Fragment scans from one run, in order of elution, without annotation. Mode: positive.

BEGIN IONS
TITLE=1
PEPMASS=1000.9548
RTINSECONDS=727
617.5874 40
645.6121 37
659.5956 112
673.6482 999
701.6852 76
983.9382 110
1000.9550 649
END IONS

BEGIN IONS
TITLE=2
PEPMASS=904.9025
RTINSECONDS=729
533.5256 12
547.5437 47
549.5593 34
561.5589 168
563.5753 26
575.5764 114
577.5180 26
577.5879 19
589.5902 46
591.6050 14
603.5312 128
603.6023 12
604.5368 186
605.5422 377
605.6194 166
617.6208 77
619.6368 44
631.5645 24
631.6392 66
633.6510 92
645.6505 15
846.6792 12
887.7841 15
887.8774 21
904.8937 999
END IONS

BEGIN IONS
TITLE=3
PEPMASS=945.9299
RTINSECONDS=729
59.0630 127
88.0766 16
184.0743 10
562.4240 6
600.5155 8
601.5154 5
605.6068 8
661.6103 7
661.6301 6
751.5347 13
782.5430 6
825.5815 8
838.6915 8
846.6684 14
863.7031 9
885.5950 7
886.5864 5
887.6037 5
887.6993 9
887.7217 14
887.7467 19
887.7747 7
894.6896 13
901.6268 5
942.7275 8
942.7968 12
942.8640 5
945.9258 999
END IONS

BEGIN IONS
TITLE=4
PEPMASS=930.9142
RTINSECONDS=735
100.1132 43
184.0740 87
533.5272 29
547.5439 32
559.5464 34
561.5587 54
573.5579 55
575.5754 127
587.5730 130
589.5887 82
601.5926 42
603.5328 133
603.6032 48
617.6190 35
631.5623 227
631.6358 297
645.6501 56
659.6669 193
872.7062 807
913.8946 60
930.9122 999
END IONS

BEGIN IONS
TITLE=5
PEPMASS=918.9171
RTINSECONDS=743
59.0630 39
533.5255 14
547.5443 43
549.5617 14
561.5587 136
563.5733 45
575.5748 365
577.5895 16
589.5903 170
591.6055 19
603.6050 34
605.6196 22
617.6262 20
619.6376 222
631.6362 53
633.6519 36
645.6512 61
647.6668 87
831.5797 84
836.6638 18
901.8898 44
918.9163 999
END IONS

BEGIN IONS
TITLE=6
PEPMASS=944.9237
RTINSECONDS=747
59.0631 122
88.0773 27
184.0733 15
533.5310 37
547.5421 30
559.5416 31
561.5576 59
573.5609 58
575.5731 72
587.5765 76
589.5892 148
601.5901 123
603.6042 63
615.6022 46
617.6204 64
629.6253 13
631.6357 25
645.6511 251
659.6682 34
673.6827 211
750.5446 19
845.6817 16
884.5690 13
886.7220 67
927.9043 60
944.9297 999
END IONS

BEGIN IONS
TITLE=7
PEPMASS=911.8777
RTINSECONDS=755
59.0625 6
853.7261 8
911.8743 999
END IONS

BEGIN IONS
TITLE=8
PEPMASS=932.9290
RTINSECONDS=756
547.5415 25
561.5587 82
563.5746 14
575.5749 158
577.5930 25
589.5906 388
591.6063 14
603.6059 78
605.6238 14
617.6188 28
619.6342 17
633.5743 21
633.6521 109
645.6551 36
647.6616 18
659.6680 25
661.6833 39
874.7125 62
915.9077 39
932.9312 999
END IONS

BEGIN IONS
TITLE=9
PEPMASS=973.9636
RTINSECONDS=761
59.0633 55
88.0774 11
184.0761 9
562.5640 6
603.5617 8
604.6187 11
618.6276 7
630.6186 6
644.6260 10
689.6421 47
807.6061 8
826.5785 14
853.7575 6
866.6830 10
873.6938 7
874.6497 26
874.6993 10
874.7330 15
879.7389 18
907.7850 6
913.5933 15
913.6264 9
913.6766 12
913.7032 6
929.6737 15
956.9501 15
973.9567 999
END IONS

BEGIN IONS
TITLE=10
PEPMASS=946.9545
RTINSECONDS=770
59.0630 12
88.0771 10
547.5411 24
549.5563 10
561.5592 71
563.5745 22
575.5730 201
577.5964 16
589.5894 290
591.6013 38
603.6041 278
605.6185 13
617.6203 101
619.6358 19
631.6318 22
633.6484 12
645.6511 10
647.6677 102
659.6627 22
673.6808 37
675.6971 27
929.9208 47
946.9464 999
END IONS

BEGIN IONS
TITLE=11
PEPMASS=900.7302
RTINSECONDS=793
184.0737 136
601.5141 999
603.5319 385
715.6522 45
883.7658 114
END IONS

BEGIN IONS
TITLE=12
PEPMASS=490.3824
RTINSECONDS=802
59.0634 29
83.0877 64
100.1136 697
116.9695 59
117.9712 23
149.0244 26
195.0366 447
196.0419 187
237.0828 568
238.0871 581
253.0895 31
295.1371 40
296.1387 111
378.9228 69
391.2804 39
395.2247 35
402.3741 31
432.1163 86
455.3404 33
473.2883 34
490.3886 999
END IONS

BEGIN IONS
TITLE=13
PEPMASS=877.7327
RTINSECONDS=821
576.5054 52
577.5169 558
578.5198 999
603.5315 272
604.5371 593
606.5443 32
692.6517 121
860.7800 31
END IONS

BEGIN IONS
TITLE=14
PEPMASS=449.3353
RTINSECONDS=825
59.0633 874
116.9686 72
195.0357 327
196.0406 74
197.0391 34
217.0228 87
232.9840 30
239.0002 86
254.0929 54
255.0966 75
272.9769 52
284.9911 33
321.0036 30
345.0081 40
361.0312 60
368.3356 95
373.0593 28
386.3503 45
388.9536 38
388.9914 48
391.0749 53
414.3437 27
449.3406 999
END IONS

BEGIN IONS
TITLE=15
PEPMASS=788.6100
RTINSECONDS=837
184.0736 191
603.5333 102
788.6138 999
END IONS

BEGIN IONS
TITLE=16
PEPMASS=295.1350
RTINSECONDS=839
116.9684 566
134.9792 69
195.0363 999
196.0398 47
237.0835 991
295.1365 35
END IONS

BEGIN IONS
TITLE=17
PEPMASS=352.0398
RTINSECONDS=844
59.0635 36
146.8735 170
148.8884 235
172.9248 46
195.0385 94
232.2465 30
232.9195 50
232.9817 999
237.0846 49
250.9914 147
292.0204 44
293.0051 662
293.0316 44
311.0159 178
311.0396 35
317.1704 56
352.0359 111
END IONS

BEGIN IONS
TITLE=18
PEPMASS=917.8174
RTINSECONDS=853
59.0629 66
603.5236 10
620.5715 7
638.0500 6
723.5098 6
773.5275 10
776.5826 8
776.6094 15
797.5153 8
810.6089 11
811.6064 7
822.4787 6
830.5569 42
832.5684 9
832.6010 7
835.6580 70
852.5359 14
854.5023 7
854.5345 5
857.5522 9
857.7630 7
858.5547 5
858.7036 5
859.6886 14
894.6770 11
894.7087 9
914.8776 7
917.8225 999
END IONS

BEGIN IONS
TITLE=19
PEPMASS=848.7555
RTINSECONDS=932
549.4872 264
551.5004 67
575.4993 357
576.5115 19
577.5166 308
603.5323 33
661.6053 13
662.5989 24
662.6263 13
663.6152 184
723.3455 12
790.6133 33
848.7654 999
END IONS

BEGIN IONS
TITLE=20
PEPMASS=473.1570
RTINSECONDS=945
116.9686 153
134.9785 36
195.0358 836
237.0826 999
279.0928 119
473.1573 168
END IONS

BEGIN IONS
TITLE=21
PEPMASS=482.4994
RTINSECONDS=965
116.9664 12
195.0364 55
283.1777 35
383.3307 17
394.4036 295
411.4320 44
441.2951 75
465.3788 40
465.4749 202
482.5034 999
END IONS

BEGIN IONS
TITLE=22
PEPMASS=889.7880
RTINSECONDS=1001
59.0628 67
589.5121 17
590.5096 19
590.5386 20
605.5555 15
621.4688 23
690.6480 14
695.4904 20
703.6564 30
704.6588 176
723.8350 12
742.4565 27
742.4841 12
767.8098 15
769.5172 21
782.5756 41
783.5644 32
785.5469 17
790.5513 18
790.5865 13
802.5386 39
828.5052 11
829.5024 48
829.5768 20
829.8870 26
853.5344 13
853.5723 50
889.7968 999
END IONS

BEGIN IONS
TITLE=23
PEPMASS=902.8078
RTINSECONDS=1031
184.0733 20
601.5182 25
602.5222 38
603.5327 671
605.5430 34
717.6732 93
844.6786 48
885.7917 26
902.8111 999
END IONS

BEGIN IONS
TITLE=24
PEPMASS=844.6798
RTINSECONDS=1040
184.0735 124
547.4747 6
573.4874 11
659.5955 115
844.6757 999
END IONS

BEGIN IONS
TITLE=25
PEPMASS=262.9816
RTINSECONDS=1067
82.9992 119
98.9754 36
101.0093 223
101.9505 65
104.9935 696
105.0287 25
111.0043 22
142.9749 31
143.0197 175
143.0556 264
161.0666 31
162.0078 51
180.9797 106
195.0344 27
203.0387 32
203.0772 153
203.1139 105
220.9694 38
262.9823 999
END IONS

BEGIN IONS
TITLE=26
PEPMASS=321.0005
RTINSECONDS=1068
98.9763 41
104.9950 39
200.9708 146
239.0000 999
242.9742 33
260.9601 43
260.9856 60
261.0323 38
262.9845 57
321.0022 340
END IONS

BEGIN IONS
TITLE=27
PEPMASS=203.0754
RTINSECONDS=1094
56.9682 54
59.0617 33
83.0004 999
95.0633 60
96.0712 93
101.0090 934
101.9530 38
102.9689 72
109.0754 123
111.0052 179
119.0183 46
125.0681 100
143.0180 475
143.0386 85
143.0553 582
143.0797 68
144.0647 51
150.0987 70
155.0802 56
161.0324 162
161.0624 36
161.0678 102
161.0737 36
162.0037 54
167.0831 290
168.1034 37
185.0451 77
185.0956 116
END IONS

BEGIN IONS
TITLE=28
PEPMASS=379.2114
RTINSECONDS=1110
98.9768 52
149.0259 44
154.9330 138
172.9434 77
196.9429 115
214.9542 999
216.9497 66
220.9417 31
232.9678 42
256.9658 281
257.0036 158
257.9678 81
258.9426 94
258.9648 346
275.0125 45
280.0952 32
319.0030 42
END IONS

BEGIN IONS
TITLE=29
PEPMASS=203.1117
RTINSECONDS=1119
82.9993 999
95.0619 66
101.0095 942
101.9724 31
102.9676 36
111.0045 88
119.0198 54
125.0256 31
125.0702 86
143.0193 358
143.0351 83
143.0553 742
155.0828 90
161.0658 135
162.0048 31
167.0823 164
173.1080 38
185.0916 96
END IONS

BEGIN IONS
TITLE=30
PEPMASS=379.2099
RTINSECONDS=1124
98.9764 31
149.0241 55
154.9335 100
172.9437 69
196.9437 121
214.9540 999
216.9490 37
232.9646 61
256.9652 266
256.9986 126
257.9674 59
258.9637 389
275.0108 65
280.0990 42
318.9677 34
318.9987 75
END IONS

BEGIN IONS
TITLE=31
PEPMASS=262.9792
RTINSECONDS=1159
82.9983 418
98.9767 99
101.0090 833
101.9504 81
101.9735 123
102.9673 45
104.9930 529
111.0064 29
116.9675 69
119.0189 30
143.0195 786
143.0551 813
159.0696 31
161.0034 49
161.0278 112
161.0662 105
162.0045 172
180.9796 119
195.0363 116
203.0370 114
203.0475 39
203.0766 555
203.1117 370
262.9826 999
END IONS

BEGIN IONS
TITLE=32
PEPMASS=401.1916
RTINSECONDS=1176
59.0634 20
88.0774 13
172.9423 19
174.9762 11
192.9804 10
214.9554 69
236.9305 13
256.9649 25
258.9630 17
260.9590 35
280.9276 22
280.9893 13
289.0685 72
296.9586 267
301.1426 11
314.9699 16
338.9721 24
340.9701 69
341.0167 9
341.0956 20
383.3285 22
401.1932 999
END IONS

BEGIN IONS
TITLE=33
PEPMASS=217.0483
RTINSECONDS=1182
54.9873 54
59.0633 36
71.9528 42
97.9922 35
98.9761 999
114.9181 41
118.0876 38
155.0706 53
157.0178 209
158.0124 614
173.0799 35
END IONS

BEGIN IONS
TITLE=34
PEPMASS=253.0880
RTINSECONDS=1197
59.0627 444
116.9680 756
134.9785 63
195.0363 999
253.0893 91
END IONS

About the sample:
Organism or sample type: Mus musculus
Study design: Male mice of three strains (BKS, BL6, BTBR) with wild-type or db/+ or ob/+ genotypes were fed a control diet or a 54% lard high-fat diet for about 32 weeks. Lipidomics of sciatic nerve was used to find lipid changes linked to diet-induced peripheral neuropathy.
Strain: BL6 (C57BL/6J)
Genotype: wild type
Material: sciatic nerve
Time: 36 weeks of age
Method: QTOF positive mode
Treatment: control diet
Dataset: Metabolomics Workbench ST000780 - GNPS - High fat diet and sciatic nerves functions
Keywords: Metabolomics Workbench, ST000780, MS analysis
